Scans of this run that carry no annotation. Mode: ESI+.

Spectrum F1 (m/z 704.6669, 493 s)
mass/charge	59.0630	149.1263	174.0779	184.0752	462.2567	628.5876	628.6092	644.3962	704.6619
Int.	11	1	2	1	2	1	6	2	100

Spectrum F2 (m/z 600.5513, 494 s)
mass/charge	69.0464	313.2767	327.2889	415.2609	544.4185	553.4571	565.3820	565.5187	570.4681	600.5564
Int.	2	14	8	3	2	3	2	100	3	14

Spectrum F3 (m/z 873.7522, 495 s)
mass/charge	184.0733	815.6990	873.7505
Int.	20	100	16

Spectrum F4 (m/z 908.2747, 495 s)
mass/charge	267.0008	281.0518	297.0836	341.0123	341.0282	355.0685	371.1018	415.0323	429.0895	445.1204	503.0972	519.1359	778.5808	837.6769	841.6326	900.6897	905.2633	908.2626
Int.	4	6	3	6	3	17	23	1	11	13	1	5	2	2	3	3	2	100

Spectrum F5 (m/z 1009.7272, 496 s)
mass/charge	184.0728	815.6987	1009.7252
Int.	11	100	28

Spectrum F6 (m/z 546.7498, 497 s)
mass/charge	149.0566	161.0933	203.1119	205.0842	211.1400	219.1718	220.1032	221.1182	235.1674	261.1489	275.1599	276.1719	329.3035	417.3479	511.3204	529.3674	529.4112	529.4628
Int.	6	3	12	7	2	2	12	4	17	17	10	31	3	16	7	7	5	100

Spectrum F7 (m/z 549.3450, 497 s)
mass/charge	107.0498	108.0526	121.0655	149.0601	150.0636	163.1113	164.1167	167.0705	168.0743	205.1230	219.1747	220.1786	419.3537	420.3571	475.4143	476.4189	531.4767	532.4816
Int.	36	4	3	69	13	12	3	35	8	5	6	2	96	84	90	100	9	23

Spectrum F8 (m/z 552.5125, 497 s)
mass/charge	107.0495	108.0551	149.0583	150.0608	151.0667	167.0696	168.0736	169.0776	421.3739	422.3619	423.3555	477.4149	478.4180	479.4276	534.5273	534.5478	535.5549	552.5126
Int.	9	16	17	18	30	28	15	15	11	85	18	14	50	61	12	24	27	100

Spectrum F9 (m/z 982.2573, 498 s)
mass/charge	223.0636	266.9995	281.0509	285.0088	297.0830	299.0617	341.0180	355.0701	359.0289	371.1014	415.0354	429.0895	445.1202	503.1058	519.1390	521.1159	595.1356	982.2546
Int.	3	5	11	2	6	4	13	42	3	53	3	26	38	7	9	1	2	100

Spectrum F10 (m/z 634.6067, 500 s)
mass/charge	236.2365	238.2546	250.2533	262.2545	264.2676	268.2619	586.5901	598.5872	616.6033	634.6133
Int.	4	3	36	6	5	5	3	10	100	24

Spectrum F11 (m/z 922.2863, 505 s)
mass/charge	184.0714	223.0601	266.9974	281.0497	297.0813	299.0605	341.0191	355.0694	359.0298	371.1008	415.0375	429.0885	445.1209	503.1070	519.1347	677.9849	789.9866	922.2913
Int.	2	1	2	5	3	1	8	26	1	28	2	12	21	3	3	1	1	100

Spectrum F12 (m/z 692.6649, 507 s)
mass/charge	59.0634	262.2531	280.2596	342.2955	369.3600	411.0514	577.5128	581.2153	619.5114	632.4104	657.3734	657.5507	657.5873	674.6229	674.6608	675.5387	675.6546	692.6650
Int.	9	2	2	2	4	1	5	2	2	2	2	4	4	3	1	5	3	100

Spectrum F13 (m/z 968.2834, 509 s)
mass/charge	221.0901	223.0592	281.0520	299.0609	341.0177	341.0586	355.0705	357.0727	359.0287	371.0990	415.0318	429.0884	445.1190	489.0470	503.1004	503.1227	519.1396	968.2812
Int.	1	1	4	1	4	1	14	2	2	18	1	9	7	2	3	2	2	100

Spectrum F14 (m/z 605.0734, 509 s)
mass/charge	82.0654	217.0177	252.2720	264.2678	282.2838	411.0456	411.0710	574.5717	574.6005	586.5828	586.5980	586.6192	605.0742
Int.	3	68	10	100	15	45	6	3	4	4	9	2	9

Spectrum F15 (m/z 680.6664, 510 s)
mass/charge	59.0627	264.2692	381.2983	383.3167	409.3313	439.2051	463.3831	491.4063	495.2664	519.4379	551.3294	586.6019	604.6015	607.3924	622.6139	663.4521	678.4623	680.6658
Int.	20	2	3	2	1	1	2	1	2	1	3	1	6	4	1	12	1	100

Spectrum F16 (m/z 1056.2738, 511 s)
mass/charge	266.9981	281.0514	285.0067	297.0811	299.0608	341.0204	355.0694	359.0279	371.1007	415.0345	429.0881	445.1198	503.1077	519.1373	519.1606	1056.2751
Int.	1	3	1	1	1	4	12	1	16	1	9	12	1	1	1	100

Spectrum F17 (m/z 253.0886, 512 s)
mass/charge	59.0627	88.9368	114.9526	116.9679	134.9781	152.9890	195.0349	253.0878
Int.	45	3	4	87	7	3	100	16

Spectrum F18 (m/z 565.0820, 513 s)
mass/charge	116.9666	195.0354	268.9478	310.9945	329.0057	353.0449	371.0532
Int.	3	22	5	3	17	6	100

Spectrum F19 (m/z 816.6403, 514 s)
mass/charge	116.9679	184.0733	195.0358	303.3088	517.3964	604.6053	635.6638	636.6516	653.6502	654.6562	654.6894	675.6109	675.6383	758.5584	758.5959	799.6529	799.6921	816.6371
Int.	6	17	98	2	3	5	4	10	4	8	4	2	4	12	12	15	2	100

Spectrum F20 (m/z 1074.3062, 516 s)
mass/charge	281.0485	297.0824	341.0112	355.0743	357.0693	371.1013	429.0884	429.1064	445.1233	447.1202	503.1055	505.1068	519.1359	1014.2294	1023.2340	1039.2648	1039.2898	1074.2980
Int.	2	2	4	12	4	12	7	1	5	2	2	3	2	2	2	4	2	100

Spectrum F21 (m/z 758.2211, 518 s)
mass/charge	147.0652	149.0446	207.0323	221.0844	266.9991	281.0512	295.1034	299.0616	326.9661	341.0182	355.0702	359.0284	415.0374	429.0882	475.0019	503.1075	755.7861	758.2194
Int.	6	4	5	15	3	49	5	15	6	27	26	6	25	40	3	53	3	100

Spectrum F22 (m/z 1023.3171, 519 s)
mass/charge	59.0615	184.0718	355.0769	993.0302	1023.3060	1023.3304
Int.	8	5	4	11	100	40

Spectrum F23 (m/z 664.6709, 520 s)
mass/charge	59.0620	278.2841	279.2871	279.3123	280.2919	369.3543	495.2574	496.2588	608.3920	628.6270	629.5444	646.5984	646.6426	647.5441	647.6545	647.6708	647.6958	664.6652
Int.	15	7	13	2	6	8	3	3	4	9	14	6	54	14	3	4	4	100

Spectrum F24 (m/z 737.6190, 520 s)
mass/charge	59.0614	432.2727	551.0617	579.5158	579.5383	655.6119	669.2399	669.3179	702.5744	720.6030	737.6188
Int.	15	5	6	9	43	26	23	20	100	69	87

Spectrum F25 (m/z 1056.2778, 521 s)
mass/charge	223.0630	266.9987	281.0507	285.0096	297.0820	299.0600	341.0177	355.0699	359.0274	371.1011	373.0809	415.0351	429.0884	445.1196	503.1068	519.1363	593.1588	1056.2736
Int.	1	3	6	1	2	2	7	26	2	33	1	1	16	23	4	5	1	100

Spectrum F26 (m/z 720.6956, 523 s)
mass/charge	59.0629	184.0689	335.2495	369.3469	369.3830	370.3545	371.3671	553.4540	579.5302	579.5527	579.5692	580.4209	605.5374	644.6375	685.5630	685.6537	703.4883	720.6948
Int.	7	5	3	17	3	4	4	4	46	13	4	5	18	4	6	6	85	100

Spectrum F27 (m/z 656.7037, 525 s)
mass/charge	183.1743	383.3162	411.3463	439.3780	467.4096	495.4410
Int.	3	4	12	100	13	4

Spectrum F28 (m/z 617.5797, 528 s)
mass/charge	59.0625	60.0767	369.3552	370.3339	370.3531	499.1378	530.4412	530.4633	530.4809	557.2230	558.1641	558.2021	600.4898
Int.	100	2	10	3	21	3	5	6	3	7	11	5	10

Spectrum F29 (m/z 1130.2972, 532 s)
mass/charge	223.0660	266.9995	281.0509	297.0898	299.0585	341.0177	355.0717	359.0238	371.1010	415.0388	429.0881	445.1179	503.1097	519.1316	519.1501	1113.2853	1126.6326	1130.2936
Int.	1	1	2	1	1	2	11	1	16	1	8	11	3	1	1	1	1	100

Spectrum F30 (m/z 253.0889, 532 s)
mass/charge	59.0631	88.9366	114.9527	116.9680	134.9796	152.9886	195.0362	253.0905
Int.	39	3	2	74	7	3	100	14

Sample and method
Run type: pooled QC
Method: positive ion mode
Dataset: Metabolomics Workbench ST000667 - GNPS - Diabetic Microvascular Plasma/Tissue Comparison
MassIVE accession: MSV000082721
